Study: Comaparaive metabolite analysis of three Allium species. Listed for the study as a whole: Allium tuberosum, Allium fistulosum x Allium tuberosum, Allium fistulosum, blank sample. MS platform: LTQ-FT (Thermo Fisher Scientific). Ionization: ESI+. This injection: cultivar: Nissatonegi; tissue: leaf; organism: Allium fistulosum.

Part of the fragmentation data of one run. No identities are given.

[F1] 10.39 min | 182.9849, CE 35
strong (>30%): 141.9903
weak (<5%): 159.8942 165.0347

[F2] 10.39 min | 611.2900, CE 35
strong (>30%): 397.2442 398.2704 448.1759 449.2057
medium (5-30%): 195.1178 196.1338 236.1150 366.2217 368.2405 369.2582 399.2857 436.2862 437.2345 450.2230 578.2065 579.3198
weak (<5%): 174.1829 237.1424 365.2194 367.1736 592.3232 593.2991

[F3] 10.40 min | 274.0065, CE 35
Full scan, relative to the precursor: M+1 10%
strong (>30%): 163.1717 201.9227 210.0520 217.0933 230.1219 232.9349 246.1116 256.1332 259.0821
medium (5-30%): 122.9342 148.9869 177.2290 191.1498 201.0171 203.2592 204.2368 211.2587 228.1127 231.1486 238.1017 248.0023 272.0240

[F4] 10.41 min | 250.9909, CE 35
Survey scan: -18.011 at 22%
strong (>30%): 233.0529 234.9208
medium (5-30%): 174.1012 205.0211 209.0249 210.0689 222.9278
weak (<5%): 116.1064 136.1138 151.1185 166.2089 172.9848 175.9943 180.1244 206.9387 223.9444 226.9531 228.1230 235.9918 240.8220 242.2273 243.2304

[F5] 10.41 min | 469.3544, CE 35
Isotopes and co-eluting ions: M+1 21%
strong (>30%): 421.0589 422.9886 424.1515 427.9160 450.7245 453.1134
medium (5-30%): 335.1040 335.9633 369.2006 374.0229 380.7414 382.3323 388.8526 391.1674 406.8629 426.0211 441.8271 451.3409 451.9944 454.0311 455.0572 460.1554

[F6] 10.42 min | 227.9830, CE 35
strong (>30%): 181.9540 186.9639 205.1138
medium (5-30%): 111.8880 156.0541 165.9961 184.0232 200.1314 210.1786
weak (<5%): 137.0430 144.1837 148.0518 154.0447 165.1993 170.0486 175.1927 191.2147 193.2334 195.1517 207.1743 211.2138 212.1528

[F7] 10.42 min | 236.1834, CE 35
strong (>30%): 86.0952 166.0583
medium (5-30%): 151.0516
weak (<5%): 221.0865

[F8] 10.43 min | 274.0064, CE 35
strong (>30%): 201.0922 203.1889 217.1477 233.0539 245.1176 256.0928
medium (5-30%): 105.1233 123.1216 149.1974 157.1687 162.1321 163.1297 175.1409 185.0568 189.1442 210.0104 213.9731 218.1878 245.7574 257.0235 258.8207 260.1262

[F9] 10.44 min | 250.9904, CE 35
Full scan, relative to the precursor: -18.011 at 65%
strong (>30%): 233.0972 235.0567
medium (5-30%): 136.1819 174.0619 205.0043 208.8918 209.9843 222.8180 227.9827
weak (<5%): 115.0201 166.0434 175.1722 176.1742 193.1166 207.1130 211.0860 224.9498 232.0085 236.0843 241.0970

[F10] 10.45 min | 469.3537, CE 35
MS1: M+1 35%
strong (>30%): 423.1375 424.2395 425.0968 427.7816 450.8504 453.0112
medium (5-30%): 279.7797 327.3575 334.9846 335.9261 353.0399 368.2615 377.0989 379.3463 382.0476 397.2658 398.0449 417.9941 441.1974 445.9617 447.0316 449.6564

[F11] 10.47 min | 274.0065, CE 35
strong (>30%): 229.9783 255.8889
medium (5-30%): 147.0654 160.9779 201.7878 214.8787 218.1231 227.7577 231.0257 232.1144 233.0028 251.0309 258.0580 259.1354 265.2654 271.8409
weak (<5%): 96.1204 212.2573 229.1444 234.0735 238.1898 243.8410

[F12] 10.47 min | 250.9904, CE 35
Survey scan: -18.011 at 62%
strong (>30%): 232.9788 234.9727
medium (5-30%): 136.1544 174.1895 205.0831 209.0663 222.9884 227.8503 243.2576
weak (<5%): 115.0789 116.0907 117.1427 166.0920 175.1679 180.1650 190.0738 207.1223 210.0269 219.1350 224.0016 236.0289 241.9416

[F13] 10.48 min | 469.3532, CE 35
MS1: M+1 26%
strong (>30%): 335.9097 422.9455 424.1040 424.9899 427.9330 451.0058 453.0023 454.0096
medium (5-30%): 179.1306 243.2576 307.1892 321.0292 335.2252 379.0330 388.7732 402.4601 406.4492 409.1412 412.7735 437.9549 438.8770 441.9879

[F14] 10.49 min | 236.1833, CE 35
strong (>30%): 86.1181 166.1721
medium (5-30%): 151.1765
weak (<5%): 190.0162 213.1383 221.1942

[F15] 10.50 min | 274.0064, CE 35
strong (>30%): 95.0806 149.0778 163.1398 189.2138 203.2554 210.1800 217.2191 228.0154 230.0399 256.2928 258.0961 258.9237
medium (5-30%): 145.1151 161.1990 175.0160 187.9478 199.1630 201.8952 225.1988 231.0339 247.8149 272.0971

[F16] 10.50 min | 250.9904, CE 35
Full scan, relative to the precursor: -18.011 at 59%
strong (>30%): 232.9770 234.9061
medium (5-30%): 180.1767 205.0371 207.0703 209.0652 210.0504 222.8351 227.9465 243.2136
weak (<5%): 115.1329 116.1041 117.0747 151.1020 166.0848 176.0453 223.7957 225.0233 226.7688 230.0993 235.9070 241.9151

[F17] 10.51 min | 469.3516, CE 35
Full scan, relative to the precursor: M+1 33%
strong (>30%): 352.9603 376.9663 422.9138 423.9542 428.1798 450.9363 452.5116 454.0708
medium (5-30%): 279.2454 291.1384 293.0999 297.0943 303.9574 320.0980 334.9830 367.8503 388.1103 428.9211 432.9910 433.7241 441.9199 454.8988

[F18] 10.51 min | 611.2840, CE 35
strong (>30%): 397.2684 398.2878 448.2385 449.2628
medium (5-30%): 195.1236 196.1410 236.1886 365.3815 366.2747 368.2493 369.3008 399.2615 436.2118 437.1813 450.2282 577.7486 578.3552 579.3421
weak (<5%): 237.1666 367.2408 592.3131 593.2791

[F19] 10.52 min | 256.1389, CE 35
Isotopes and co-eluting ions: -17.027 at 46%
strong (>30%): 238.2422 239.0192
medium (5-30%): 88.0430 196.0251 210.1151 212.1609 214.1556 215.1398 228.0286 232.7601 240.7686
weak (<5%): 125.0894 156.1342 157.1544 172.1417 197.1598 200.1876 203.1117 212.9683 233.7657 235.0850 244.1615

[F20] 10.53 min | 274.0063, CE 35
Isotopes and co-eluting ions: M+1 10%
strong (>30%): 199.8031 210.0884 227.9966 229.8217 232.8829 246.0162 256.1629 259.0054
medium (5-30%): 172.1441 172.9754 189.1068 192.2476 202.2060 203.1943 205.0320 213.2024 233.9194 244.0799 246.9458 248.1905 253.9880 258.0094

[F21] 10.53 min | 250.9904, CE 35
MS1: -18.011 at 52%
strong (>30%): 232.9446 234.9031
medium (5-30%): 136.1382 174.1562 180.1216 205.0287 206.9561 208.9683 209.9860 222.9044 227.9759 232.1379 235.8993 243.0555
weak (<5%): 115.1416 116.0846 117.0271 166.1699 173.0602 192.0509 224.0106 226.8645

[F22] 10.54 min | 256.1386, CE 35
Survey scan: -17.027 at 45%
strong (>30%): 239.0365
medium (5-30%): 215.1466 238.2049
weak (<5%): 88.0406 144.1742 158.1783 185.8676 198.1428 200.2019 210.2131 212.0235 220.2695 221.0390 228.0423 233.1447 235.8642 239.9348 241.1425 241.9122 246.8381 247.7419

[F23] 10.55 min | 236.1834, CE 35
strong (>30%): 166.0769
medium (5-30%): 151.1740
weak (<5%): 190.1583 194.8880 221.1565

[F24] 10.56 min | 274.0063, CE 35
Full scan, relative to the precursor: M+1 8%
strong (>30%): 228.0369 233.0281 245.9190 256.0300
medium (5-30%): 149.0696 176.2246 189.0981 202.1010 210.2138 217.2461 218.0544 229.9660 231.2483 232.0887 233.8344 237.8040 243.9099 255.2705 259.0317 262.9460 271.1025 271.9212

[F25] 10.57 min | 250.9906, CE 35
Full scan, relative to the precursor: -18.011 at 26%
strong (>30%): 232.8642 234.8950
medium (5-30%): 174.1537 180.1795 205.0692 207.1411 209.1516 223.0217 228.0532
weak (<5%): 114.9137 117.1590 136.1487 166.1458 206.1975 210.1227 211.0369 222.2620 225.1113 226.8133 235.9782 242.1070 243.0884

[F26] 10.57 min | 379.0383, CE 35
strong (>30%): 310.0199 310.9969

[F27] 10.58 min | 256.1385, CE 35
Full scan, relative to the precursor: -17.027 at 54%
strong (>30%): 238.3027 239.0550
medium (5-30%): 210.1295 211.9671 212.9556 214.2717 215.0725 225.9017 227.9176 228.9800 233.1199
weak (<5%): 102.0983 144.1056 158.1924 166.1027 171.0438 174.2176 186.1337 196.1833 215.7662 220.1959 234.2933

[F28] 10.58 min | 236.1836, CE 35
strong (>30%): 166.1778
medium (5-30%): 87.1171 151.1457
weak (<5%): 195.0811 221.0269

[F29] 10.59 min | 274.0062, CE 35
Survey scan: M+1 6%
strong (>30%): 149.1345 230.1506 233.0706 246.0298 247.0483 255.2922 256.2747 259.1299
medium (5-30%): 161.1298 177.1683 188.9549 190.8067 210.0736 211.8039 213.7766 217.0538 228.1204 231.1080 253.0981 259.8167 262.2715 271.9037

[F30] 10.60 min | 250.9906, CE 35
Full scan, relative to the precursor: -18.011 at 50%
strong (>30%): 232.9095 234.9559
medium (5-30%): 166.1455 174.1045 180.0827 205.0809 207.1172 209.0454 209.9838 222.9368 227.9272 243.1673
weak (<5%): 118.1290 136.1607 175.2000 193.0803 220.2327 224.0918 229.0129 236.0425 240.8470 242.1991
